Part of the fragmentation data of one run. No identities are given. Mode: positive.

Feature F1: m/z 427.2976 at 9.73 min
(95.088) 56 | (149.094) 33 | (164.113) 39 | (165.088) 100 | (167.070) 52 | (199.111) 42 | (231.150) 39 | (282.168) 35 | (336.332) 53 | (425.235) 30

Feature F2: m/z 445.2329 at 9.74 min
(119.082) 25 | (143.105) 26 | (163.149) 20 | (195.101) 30 | (199.095) 25 | (270.158) 24 | (359.023) 20 | (360.030) 27 | (391.743) 22 | (399.224) 49 | (400.238) 58 | (443.296) 89 | (443.338) 100 | (443.385) 17

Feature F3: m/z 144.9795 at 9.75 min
(121.964) 100 | (123.920) 4 | (123.959) 4 | (131.962) 14 | (144.983) 30

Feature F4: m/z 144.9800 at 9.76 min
(121.965) 100 | (122.970) 3 | (131.931) 4 | (131.963) 29 | (144.979) 39

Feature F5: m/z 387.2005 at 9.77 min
(151.889) 7 | (154.190) 4 | (233.186) 4 | (281.045) 4 | (283.155) 5 | (299.271) 5 | (341.191) 7 | (355.067) 4 | (385.257) 24 | (385.296) 4 | (387.195) 100

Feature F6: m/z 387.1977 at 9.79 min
(158.086) 5 | (283.141) 6 | (304.981) 9 | (341.201) 22 | (382.842) 7 | (385.252) 56 | (387.194) 100

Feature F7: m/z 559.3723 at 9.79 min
(95.083) 8 | (124.084) 15 | (171.071) 5 | (257.190) 5 | (289.127) 6 | (312.290) 11 | (345.265) 6 | (421.007) 5 | (457.288) 7 | (459.272) 5 | (515.313) 12 | (516.306) 7 | (516.969) 5 | (517.298) 6 | (536.346) 5 | (544.483) 5 | (556.388) 5 | (556.551) 5 | (557.368) 6 | (557.535) 10 | (557.576) 5 | (559.380) 100

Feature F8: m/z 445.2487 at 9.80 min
(110.103) 6 | (127.015) 8 | (137.050) 9 | (139.074) 11 | (151.841) 14 | (163.141) 8 | (197.056) 7 | (353.225) 6 | (371.216) 12 | (380.172) 6 | (395.223) 7 | (399.231) 23 | (402.419) 13 | (442.413) 8 | (443.220) 17 | (443.261) 10 | (443.329) 100

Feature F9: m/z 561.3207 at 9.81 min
(88.046) 4 | (109.098) 4 | (117.093) 5 | (124.086) 20 | (154.008) 5 | (225.037) 3 | (225.053) 4 | (282.285) 9 | (302.216) 4 | (310.313) 13 | (369.231) 4 | (399.234) 6 | (457.280) 6 | (469.311) 3 | (500.257) 3 | (515.318) 7 | (543.378) 3 | (551.603) 5 | (559.261) 4 | (559.380) 100 | (559.522) 26 | (561.327) 79

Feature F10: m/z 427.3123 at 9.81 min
(101.058) 63 | (135.116) 66 | (145.065) 63 | (165.087) 61 | (183.040) 58 | (190.897) 58 | (198.182) 50 | (207.026) 100 | (231.166) 50 | (235.239) 74 | (258.872) 84 | (260.235) 63 | (273.128) 66 | (371.004) 53 | (413.653) 47 | (424.379) 53 | (425.308) 92 | (425.676) 68

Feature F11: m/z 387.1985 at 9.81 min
(111.114) 4 | (121.098) 4 | (161.096) 5 | (283.138) 4 | (285.157) 6 | (339.345) 4 | (341.196) 19 | (342.203) 4 | (354.177) 5 | (385.210) 11 | (385.257) 45 | (385.299) 10 | (385.352) 5 | (387.197) 100

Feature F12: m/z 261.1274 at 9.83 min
(76.071) 10 | (90.976) 14 | (175.058) 11 | (188.064) 6 | (199.901) 10 | (202.142) 6 | (216.175) 9 | (261.130) 100

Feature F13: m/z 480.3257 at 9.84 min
(98.980) 48 | (100.977) 14 | (113.133) 16 | (124.941) 29 | (169.189) 14 | (179.142) 12 | (213.142) 11 | (228.224) 13 | (301.201) 13 | (311.124) 10 | (334.675) 10 | (381.375) 16 | (432.352) 12 | (434.964) 10 | (435.388) 10 | (438.350) 10 | (439.368) 9 | (460.347) 10 | (478.218) 9 | (478.439) 42 | (478.504) 18 | (480.327) 100

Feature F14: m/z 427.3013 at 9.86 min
(90.976) 8 | (97.099) 9 | (122.097) 9 | (165.088) 7 | (179.071) 7 | (191.111) 11 | (197.011) 6 | (243.166) 8 | (282.282) 7 | (408.370) 8 | (425.331) 6 | (427.302) 100

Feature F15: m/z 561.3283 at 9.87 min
(115.075) 5 | (124.085) 9 | (135.105) 4 | (145.085) 5 | (150.072) 4 | (172.972) 4 | (175.130) 4 | (199.047) 4 | (200.100) 6 | (229.177) 4 | (255.159) 4 | (282.278) 6 | (283.259) 4 | (400.213) 4 | (425.193) 4 | (515.317) 11 | (541.539) 4 | (559.322) 8 | (559.382) 100 | (559.464) 5 | (559.514) 26 | (559.595) 4

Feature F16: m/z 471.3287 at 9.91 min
(81.067) 6 | (149.135) 6 | (162.907) 4 | (173.017) 6 | (274.182) 5 | (330.168) 5 | (353.147) 3 | (355.306) 3 | (406.164) 4 | (408.244) 3 | (423.909) 7 | (453.413) 4 | (468.416) 6 | (469.280) 6 | (471.326) 100

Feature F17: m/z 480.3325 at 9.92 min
(85.083) 32 | (87.049) 46 | (98.961) 37 | (98.984) 34 | (283.264) 28 | (292.221) 24 | (301.127) 38 | (311.136) 53 | (311.318) 38 | (312.141) 24 | (312.857) 32 | (336.190) 22 | (367.797) 24 | (397.034) 39 | (400.972) 29 | (437.362) 28 | (441.235) 53 | (459.805) 26 | (465.383) 28 | (477.432) 29 | (478.291) 26 | (478.451) 100

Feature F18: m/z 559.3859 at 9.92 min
(80.949) 7 | (87.041) 21 | (113.131) 4 | (166.100) 6 | (196.107) 6 | (265.217) 6 | (287.001) 5 | (311.300) 9 | (399.247) 5 | (435.210) 5 | (457.263) 5 | (470.519) 7 | (514.990) 4 | (515.315) 11 | (534.561) 5 | (536.363) 5 | (555.904) 6 | (556.368) 6 | (556.423) 5 | (557.481) 8 | (557.545) 7 | (559.388) 100

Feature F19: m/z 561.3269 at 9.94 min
(124.083) 7 | (191.173) 3 | (225.049) 4 | (267.163) 4 | (282.286) 4 | (299.309) 3 | (301.256) 3 | (309.327) 3 | (310.314) 3 | (311.310) 4 | (327.341) 3 | (385.245) 4 | (411.261) 4 | (415.131) 3 | (457.277) 4 | (515.318) 7 | (516.321) 3 | (559.304) 4 | (559.383) 74 | (559.472) 4 | (559.521) 11 | (561.323) 100

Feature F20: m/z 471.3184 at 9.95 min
(89.055) 53 | (197.061) 66 | (354.233) 55 | (371.239) 74 | (397.264) 63 | (400.973) 71 | (402.357) 58 | (404.968) 66 | (423.356) 87 | (427.276) 71 | (428.340) 50 | (468.442) 50 | (469.230) 74 | (469.460) 100

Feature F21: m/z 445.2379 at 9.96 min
(133.101) 4 | (167.057) 2 | (189.114) 3 | (212.951) 2 | (216.911) 3 | (299.150) 3 | (311.321) 5 | (353.222) 4 | (387.112) 2 | (398.193) 3 | (399.236) 4 | (404.985) 3 | (442.404) 3 | (443.194) 3 | (443.266) 3 | (443.301) 6 | (443.335) 27 | (445.240) 100

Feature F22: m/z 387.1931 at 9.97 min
(80.943) 7 | (149.134) 12 | (162.998) 7 | (273.259) 7 | (284.155) 6 | (339.356) 5 | (341.069) 8 | (341.192) 13 | (365.174) 12 | (370.051) 7 | (385.252) 34 | (385.301) 22 | (387.198) 100

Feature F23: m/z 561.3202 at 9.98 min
(87.040) 4 | (124.088) 12 | (176.133) 4 | (252.237) 4 | (264.283) 6 | (282.274) 6 | (303.212) 4 | (334.214) 4 | (469.320) 4 | (499.408) 3 | (503.029) 4 | (515.318) 3 | (516.308) 6 | (558.193) 4 | (558.403) 4 | (558.482) 6 | (558.854) 4 | (559.292) 4 | (559.380) 100 | (559.514) 23 | (559.556) 5 | (561.324) 66

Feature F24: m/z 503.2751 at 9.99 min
(85.099) 61 | (87.053) 46 | (109.099) 41 | (127.144) 71 | (168.074) 68 | (173.119) 48 | (179.012) 55 | (191.958) 38 | (198.082) 46 | (206.985) 46 | (216.927) 39 | (251.198) 39 | (290.098) 45 | (353.155) 41 | (365.285) 45 | (399.222) 100 | (435.217) 41 | (444.335) 59 | (454.308) 45 | (457.270) 79 | (458.292) 55 | (501.376) 73

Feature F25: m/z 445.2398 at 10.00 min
(177.158) 4 | (226.158) 3 | (273.043) 3 | (310.248) 3 | (318.729) 6 | (399.229) 7 | (438.991) 2 | (442.306) 3 | (443.288) 9 | (443.342) 29 | (445.242) 100

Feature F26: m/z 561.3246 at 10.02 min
(124.082) 9 | (189.160) 5 | (200.864) 5 | (240.072) 4 | (273.316) 7 | (286.962) 5 | (310.305) 10 | (393.198) 5 | (469.328) 10 | (508.208) 8 | (513.325) 5 | (514.977) 4 | (515.321) 14 | (535.641) 4 | (541.376) 5 | (545.024) 5 | (558.367) 4 | (558.415) 6 | (559.384) 92 | (559.442) 6 | (559.513) 38 | (561.324) 100

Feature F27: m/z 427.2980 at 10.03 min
(165.085) 4 | (226.046) 6 | (253.132) 6 | (258.888) 5 | (262.910) 5 | (289.206) 4 | (322.050) 5 | (425.276) 4 | (425.370) 5 | (425.451) 10 | (427.300) 100

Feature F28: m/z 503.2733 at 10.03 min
(123.116) 18 | (165.098) 29 | (169.008) 16 | (325.118) 18 | (351.101) 16 | (365.272) 17 | (400.234) 15 | (457.262) 29 | (458.273) 17 | (458.981) 12 | (461.096) 14 | (466.262) 19 | (473.759) 12 | (475.280) 18 | (488.365) 19 | (500.372) 13 | (500.490) 20 | (500.715) 17 | (501.290) 21 | (501.335) 100

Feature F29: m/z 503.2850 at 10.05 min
(121.099) 4 | (250.947) 3 | (254.235) 4 | (255.102) 4 | (262.871) 3 | (303.028) 3 | (324.271) 4 | (343.179) 5 | (351.282) 3 | (373.251) 3 | (378.886) 3 | (399.238) 3 | (419.008) 5 | (437.201) 3 | (438.218) 3 | (457.278) 21 | (458.285) 3 | (499.442) 2 | (500.447) 3 | (501.340) 8 | (501.379) 9 | (503.284) 100

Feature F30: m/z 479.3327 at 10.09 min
(98.982) 100 | (109.094) 11 | (124.937) 22 | (151.090) 10 | (158.962) 11 | (168.174) 9 | (175.154) 18 | (214.228) 9 | (267.174) 22 | (284.200) 12 | (312.944) 12 | (410.991) 11 | (430.283) 9 | (431.248) 12 | (435.377) 31 | (460.294) 16 | (463.165) 11 | (464.421) 13 | (473.068) 11 | (476.422) 33 | (476.449) 21 | (477.768) 16

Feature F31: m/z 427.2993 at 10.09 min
(90.977) 11 | (154.989) 5 | (172.092) 5 | (190.974) 9 | (237.106) 5 | (273.098) 5 | (381.258) 4 | (425.185) 6 | (425.221) 4 | (425.478) 8 | (427.304) 100

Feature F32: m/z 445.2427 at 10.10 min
(80.946) 4 | (115.049) 4 | (164.085) 5 | (165.087) 6 | (187.034) 7 | (251.117) 4 | (274.965) 4 | (280.201) 5 | (341.198) 5 | (357.178) 6 | (376.957) 10 | (399.199) 4 | (399.241) 31 | (407.038) 4 | (442.273) 4 | (442.411) 3 | (443.304) 32 | (443.327) 49 | (445.241) 100

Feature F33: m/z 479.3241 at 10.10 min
(80.947) 2 | (81.066) 3 | (98.982) 10 | (124.933) 2 | (147.106) 2 | (188.029) 2 | (226.944) 2 | (252.072) 3 | (291.977) 3 | (308.824) 4 | (310.263) 3 | (311.137) 10 | (336.960) 2 | (359.215) 2 | (418.153) 2 | (435.367) 5 | (436.365) 5 | (460.991) 3 | (476.278) 3 | (476.413) 5 | (477.285) 3 | (479.325) 100

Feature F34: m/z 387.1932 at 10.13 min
(165.089) 7 | (226.110) 6 | (283.148) 6 | (340.337) 4 | (341.194) 21 | (342.205) 5 | (384.321) 5 | (385.210) 8 | (385.248) 32 | (385.292) 15 | (387.199) 100

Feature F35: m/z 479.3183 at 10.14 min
(98.982) 12 | (124.934) 4 | (140.988) 5 | (203.166) 3 | (216.924) 3 | (244.077) 3 | (284.293) 3 | (311.132) 5 | (339.790) 3 | (422.065) 3 | (465.390) 3 | (476.390) 3 | (479.323) 100

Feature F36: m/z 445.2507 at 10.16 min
(80.949) 27 | (90.977) 16 | (123.122) 24 | (147.120) 19 | (187.039) 18 | (316.969) 14 | (389.296) 15 | (399.239) 45 | (400.180) 16 | (400.244) 29 | (407.142) 12 | (439.904) 11 | (443.253) 37 | (443.302) 100 | (443.338) 93

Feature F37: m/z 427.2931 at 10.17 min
(90.976) 97 | (118.087) 82 | (165.919) 94 | (190.900) 64 | (190.969) 67 | (226.947) 64 | (303.139) 58 | (365.224) 76 | (387.261) 48 | (425.372) 100

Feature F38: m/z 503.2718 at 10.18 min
(90.975) 22 | (102.076) 28 | (116.071) 43 | (119.084) 39 | (162.999) 35 | (179.108) 23 | (211.087) 34 | (225.076) 28 | (240.959) 24 | (322.969) 34 | (335.217) 27 | (365.174) 21 | (392.203) 23 | (399.260) 37 | (457.283) 100 | (458.279) 38 | (459.333) 21 | (500.349) 21 | (500.429) 34 | (501.239) 23 | (501.338) 71 | (501.477) 30

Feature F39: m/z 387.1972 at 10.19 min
(81.070) 8 | (253.114) 5 | (327.270) 3 | (339.939) 6 | (341.164) 4 | (341.197) 12 | (370.160) 4 | (383.807) 5 | (384.271) 5 | (385.258) 36 | (387.195) 100

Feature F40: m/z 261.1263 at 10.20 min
(137.061) 77 | (138.102) 90 | (170.103) 100

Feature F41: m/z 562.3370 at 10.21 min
(165.090) 4 | (172.110) 4 | (243.291) 5 | (252.962) 4 | (327.306) 4 | (412.279) 4 | (422.291) 6 | (458.275) 4 | (469.341) 7 | (473.274) 5 | (503.272) 5 | (505.459) 5 | (515.334) 12 | (516.311) 5 | (558.941) 4 | (559.377) 100 | (559.512) 23 | (560.302) 8 | (560.345) 5 | (560.380) 33 | (560.519) 32 | (562.333) 25

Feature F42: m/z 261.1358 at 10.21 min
(90.978) 100 | (232.087) 61

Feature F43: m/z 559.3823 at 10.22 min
(87.043) 8 | (88.048) 5 | (162.996) 4 | (165.082) 5 | (283.149) 4 | (312.289) 4 | (331.170) 4 | (353.794) 4 | (353.861) 5 | (360.302) 5 | (372.964) 4 | (455.203) 4 | (470.354) 3 | (516.319) 4 | (517.004) 5 | (556.368) 6 | (556.401) 6 | (556.523) 7 | (557.317) 5 | (557.551) 6 | (557.817) 4 | (559.382) 100

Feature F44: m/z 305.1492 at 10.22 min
(80.047) 91 | (134.983) 57 | (170.992) 54 | (303.099) 100 | (303.142) 83

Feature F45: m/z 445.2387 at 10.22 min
(125.024) 9 | (140.046) 5 | (158.110) 4 | (159.121) 5 | (193.028) 6 | (209.964) 6 | (288.271) 5 | (321.178) 5 | (339.008) 4 | (357.178) 4 | (371.231) 5 | (387.189) 4 | (399.236) 16 | (400.243) 5 | (417.257) 4 | (436.003) 5 | (438.981) 4 | (442.297) 4 | (443.199) 4 | (443.293) 6 | (443.341) 24 | (445.243) 100

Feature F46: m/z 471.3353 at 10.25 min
(212.241) 97 | (249.135) 65 | (301.166) 68 | (331.129) 70 | (336.130) 46 | (402.982) 59 | (413.976) 100 | (432.317) 68 | (451.392) 73 | (456.008) 46 | (465.957) 49 | (468.420) 57 | (469.319) 76

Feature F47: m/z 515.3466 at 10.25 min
(80.945) 28 | (100.110) 24 | (190.909) 31 | (218.042) 23 | (256.265) 34 | (315.305) 29 | (319.304) 34 | (364.978) 24 | (369.220) 39 | (387.371) 40 | (446.964) 18 | (473.275) 26 | (487.736) 23 | (512.263) 21 | (512.364) 25 | (512.443) 25 | (512.480) 21 | (512.542) 32 | (513.331) 23 | (513.413) 20 | (513.507) 100

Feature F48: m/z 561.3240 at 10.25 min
(124.082) 5 | (152.106) 4 | (158.965) 5 | (200.948) 4 | (253.143) 4 | (279.021) 4 | (308.988) 5 | (310.310) 11 | (371.240) 4 | (394.864) 4 | (427.941) 4 | (437.196) 5 | (457.278) 8 | (494.998) 4 | (510.477) 5 | (513.373) 4 | (515.313) 11 | (516.963) 4 | (559.381) 100 | (559.518) 36 | (559.562) 5 | (561.328) 96

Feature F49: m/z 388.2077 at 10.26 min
(81.029) 45 | (283.145) 30 | (311.216) 26 | (339.312) 28 | (341.192) 61 | (347.017) 47 | (385.255) 24 | (385.314) 47 | (386.260) 100

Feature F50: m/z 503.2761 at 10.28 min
(158.966) 6 | (163.144) 5 | (216.758) 3 | (264.919) 3 | (307.302) 4 | (312.299) 4 | (335.014) 3 | (338.257) 6 | (410.376) 3 | (437.152) 3 | (437.192) 3 | (438.246) 3 | (457.270) 9 | (457.332) 3 | (459.374) 4 | (483.261) 3 | (486.056) 3 | (488.991) 3 | (500.420) 3 | (501.355) 8 | (501.472) 3 | (503.280) 100

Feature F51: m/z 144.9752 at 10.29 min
(85.037) 3 | (103.952) 5 | (117.119) 4 | (121.875) 3 | (121.964) 100 | (122.965) 3 | (123.963) 10 | (131.961) 22 | (132.964) 3 | (133.957) 3

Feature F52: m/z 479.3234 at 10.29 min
(98.982) 17 | (124.936) 16 | (133.082) 7 | (161.121) 8 | (169.048) 9 | (190.898) 6 | (193.071) 5 | (300.167) 6 | (311.125) 8 | (351.300) 7 | (431.359) 5 | (435.359) 5 | (437.364) 6 | (448.383) 7 | (455.954) 5 | (465.383) 6 | (476.311) 5 | (476.431) 17 | (477.031) 6 | (477.285) 6 | (477.434) 11 | (479.323) 100

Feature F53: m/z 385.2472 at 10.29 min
(218.920) 14 | (304.942) 12 | (341.189) 46 | (357.360) 23 | (383.271) 100

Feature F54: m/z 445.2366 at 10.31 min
(80.949) 9 | (90.965) 7 | (314.092) 11 | (317.169) 7 | (341.194) 12 | (378.990) 8 | (379.388) 9 | (397.075) 6 | (399.234) 12 | (406.988) 6 | (429.061) 9 | (443.295) 36 | (443.336) 27 | (443.387) 14 | (445.238) 100

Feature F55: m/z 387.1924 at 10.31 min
(80.948) 4 | (168.075) 7 | (239.072) 3 | (341.198) 17 | (371.231) 7 | (385.199) 6 | (385.254) 24 | (387.197) 100

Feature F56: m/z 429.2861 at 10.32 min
(90.978) 11 | (121.089) 7 | (135.084) 8 | (151.117) 11 | (165.089) 13 | (176.085) 7 | (253.149) 9 | (279.971) 8 | (294.928) 5 | (386.971) 7 | (427.155) 8 | (427.198) 8 | (427.301) 100

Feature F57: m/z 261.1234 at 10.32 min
(90.975) 100 | (148.073) 67 | (179.103) 55 | (259.118) 64

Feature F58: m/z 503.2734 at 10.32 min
(121.027) 44 | (123.080) 30 | (126.029) 30 | (182.085) 53 | (190.133) 27 | (230.151) 26 | (349.195) 26 | (353.222) 38 | (357.167) 30 | (430.386) 27 | (437.231) 36 | (457.279) 61 | (462.987) 26 | (466.270) 27 | (495.836) 30 | (497.173) 30 | (500.356) 32 | (500.479) 36 | (501.338) 83 | (501.431) 100 | (501.512) 26

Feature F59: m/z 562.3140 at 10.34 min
(215.124) 8 | (281.292) 8 | (282.282) 10 | (283.288) 7 | (299.312) 12 | (299.351) 12 | (309.325) 8 | (310.304) 16 | (354.973) 7 | (457.272) 9 | (458.343) 8 | (462.424) 11 | (496.988) 12 | (515.328) 13 | (516.322) 8 | (517.313) 8 | (559.379) 100 | (559.486) 24 | (559.520) 62 | (559.865) 15 | (560.393) 36 | (560.515) 29

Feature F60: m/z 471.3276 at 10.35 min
(81.068) 5 | (141.162) 4 | (288.176) 3 | (361.047) 6 | (399.303) 3 | (412.403) 4 | (425.300) 3 | (432.999) 3 | (469.269) 4 | (469.324) 6 | (469.357) 7 | (471.327) 100

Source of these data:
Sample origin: Homo sapiens
MS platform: maXis
Study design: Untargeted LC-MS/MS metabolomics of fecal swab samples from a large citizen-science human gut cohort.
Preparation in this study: Dry fecal swabs extracted in 90% ethanol, resuspended in 50% methanol; reverse-phase C18 LC, positive electrospray, qTOF (maXis).
Clinical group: unhealthy (not otherwise specified)
Material: feces
Extract: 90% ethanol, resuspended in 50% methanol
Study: AmericanGut3K dataset
Tags: Fecal
